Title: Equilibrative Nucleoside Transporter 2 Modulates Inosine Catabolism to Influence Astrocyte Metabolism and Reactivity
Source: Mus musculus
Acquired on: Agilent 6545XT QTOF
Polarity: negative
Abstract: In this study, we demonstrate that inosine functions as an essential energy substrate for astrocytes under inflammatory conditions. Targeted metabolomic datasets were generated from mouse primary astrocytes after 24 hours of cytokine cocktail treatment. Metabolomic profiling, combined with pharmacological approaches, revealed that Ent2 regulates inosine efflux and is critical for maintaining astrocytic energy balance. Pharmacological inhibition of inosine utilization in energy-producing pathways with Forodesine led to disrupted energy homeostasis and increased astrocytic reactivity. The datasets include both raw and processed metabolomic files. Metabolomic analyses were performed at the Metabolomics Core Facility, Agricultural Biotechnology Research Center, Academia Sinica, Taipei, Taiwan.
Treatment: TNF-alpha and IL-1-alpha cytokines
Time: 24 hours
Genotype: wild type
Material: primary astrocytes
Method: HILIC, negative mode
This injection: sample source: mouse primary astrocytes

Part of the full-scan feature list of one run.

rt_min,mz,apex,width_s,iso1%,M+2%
7.19,80.9,3.6e2,21,-,-
7.20,234.0,4.0e2,4,-,-
7.26,165.0,7.5e2,180,-,-
7.26,234.0,4.3e2,9,-,-
7.31,116.9,4.4e2,79,-,-
7.37,232.9,1.7e3,47,-,-
7.45,234.0,4.4e2,7,-,-
7.53,156.9,5.0e2,55,-,-
7.54,257.0,3.7e2,5,-,-
7.55,234.0,4.1e2,3,-,-
7.60,1239.6,5.1e2,4,-,-
7.60,1239.9,4.8e2,3,-,-
7.60,1239.4,3.8e2,3,90,-
7.67,234.0,4.0e2,8,-,-
7.70,85.0,4.7e2,75,-,-
7.70,116.9,4.1e2,31,-,-
7.75,79.0,1.7e3,8,-,-
7.75,233.9,5.1e2,66,-,-
7.75,62.0,4.7e2,95,-,-
7.86,119.0,3.1e3,347,11,-
7.96,80.9,3.9e2,11,-,-
8.04,111.0,5.5e2,116,-,-
8.09,194.9,9.2e2,230,-,-
8.19,167.0,3.9e2,9,-,-
8.21,80.9,4.0e2,3,-,-
8.26,176.9,5.3e2,233,-,-
8.29,79.0,1.4e3,11,-,-
8.33,197.0,2.0e3,115,-,-
8.44,234.0,5.8e2,73,-,-
8.49,417.1,3.8e2,39,-,-
8.54,83.0,4.1e2,11,-,-
8.62,435.1,1.1e3,36,-,-
8.63,116.9,4.1e2,34,-,-
8.64,483.7,4.0e2,15,-,-
8.64,79.0,1.2e3,6,-,-
8.66,95.0,2.2e3,324,-,-
8.70,197.0,1.9e3,11,16,-
8.84,136.9,2.4e3,237,14,-
8.86,683.3,1.1e3,16,-,-
8.87,79.0,1.0e3,6,-,-
8.93,154.9,8.3e3,236,11,-
8.94,173.0,1.1e4,243,-,-
8.94,179.0,5.5e2,157,-,-
8.95,79.0,9.7e2,5,-,-
8.97,174.0,9.5e2,236,-,-
8.98,156.9,6.4e2,199,-,-
8.99,167.0,4.5e2,184,-,-
9.03,477.7,3.7e2,4,-,-
9.05,85.0,4.1e2,11,-,-
9.15,79.0,1.0e3,11,-,-
9.22,234.9,3.7e2,14,-,-
9.28,79.0,1.1e3,8,-,-
9.33,116.9,3.9e2,29,-,-
9.38,120.0,3.9e2,5,-,-
9.41,79.0,1.1e3,2,-,-
9.47,79.0,9.4e2,4,-,-
9.47,396.9,3.8e2,13,-,-
9.48,120.0,4.0e2,2,-,-
9.51,79.0,1.0e3,4,-,-
9.54,197.0,1.9e3,65,-,-
9.58,79.0,1.1e3,2,-,-
9.58,484.1,4.2e2,8,-,-
9.58,463.1,3.6e2,14,-,-
9.63,79.0,1.0e3,3,-,-
9.68,79.0,1.1e3,2,-,-
9.68,234.9,4.1e2,31,-,-
9.71,79.0,8.6e2,4,-,-
9.73,120.0,4.6e2,6,-,-
9.76,85.0,3.7e2,10,-,-
9.78,79.0,1.0e3,4,-,-
9.79,469.1,3.6e2,16,-,-
9.81,120.0,4.2e2,3,-,-
9.83,396.9,3.7e2,18,-,-
9.85,79.0,9.9e2,2,-,-
9.88,120.0,4.2e2,10,-,-
9.91,79.0,9.8e2,5,-,-
9.95,85.0,3.8e2,15,-,-
10.03,467.0,3.9e2,5,-,-
10.03,396.9,3.6e2,10,-,-
10.05,78.0,7.8e2,242,-,-
10.06,79.0,1.0e3,10,-,-
10.10,120.0,4.1e2,11,-,-
10.13,467.0,3.7e2,9,-,-
10.18,97.0,4.6e2,67,-,-
10.19,79.0,8.4e2,8,-,-
10.23,79.0,9.0e2,3,-,-
10.25,463.1,4.0e2,14,-,-
10.26,467.0,5.2e2,9,-,-
10.29,120.0,4.0e2,7,-,-
10.30,79.0,9.8e2,3,-,-
10.33,79.0,8.2e2,4,-,-
10.35,77.0,1.1e4,326,-,-
10.36,257.0,7.2e2,172,-,-
10.37,478.1,4.3e2,32,-,-
10.38,79.0,9.1e2,4,-,-
10.41,467.2,3.7e2,10,-,-
10.41,544.4,3.6e2,5,-,-
10.44,79.0,7.2e2,4,-,-
10.47,466.9,3.7e2,9,-,-
10.47,463.0,3.8e2,3,-,-
